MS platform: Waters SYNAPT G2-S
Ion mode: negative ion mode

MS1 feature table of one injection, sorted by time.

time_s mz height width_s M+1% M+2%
362 479.147 4.2e2 25 - -
362 117.928 3.9e2 37 - -
366 297.130 1.6e3 13 - -
366 223.094 1.4e3 24 - -
366 533.157 1.4e3 17 - -
366 139.113 5.6e2 13 - -
371 545.250 1.6e3 20 - -
371 320.147 1.6e3 25 - -
371 399.159 1.1e3 37 - -
371 423.159 8.7e2 57 - -
371 389.249 7.5e2 28 - -
371 493.158 6.5e2 37 - -
374 417.171 1.7e3 29 - -
374 344.151 1.5e3 15 - -
374 233.078 1.0e3 37 - -
374 359.130 7.8e2 29 - -
374 547.263 5.9e2 24 - -
378 687.380 1.5e3 41 - -
378 548.298 1.2e3 25 - -
378 701.359 1.1e3 37 - -
378 231.049 9.0e2 41 - -
378 457.159 6.8e2 61 - -
378 199.133 5.8e2 37 - -
378 369.186 5.1e2 53 - -
378 355.170 4.6e2 41 - -
383 286.142 1.6e3 15 - -
383 523.165 1.5e3 29 - -
383 397.180 7.9e2 70 - -
383 443.148 7.5e2 37 - -
383 346.165 6.4e2 15 - -
386 257.174 1.7e3 29 - -
386 363.176 1.5e3 46 - -
386 311.146 1.4e3 32 - -
386 301.197 1.2e3 36 - -
386 103.003 1.0e3 54 - -
386 295.151 1.0e3 65 - -
386 473.195 9.9e2 61 - -
386 452.159 9.6e2 17 - -
386 501.223 9.2e2 54 - -
391 451.151 1.7e3 25 - -
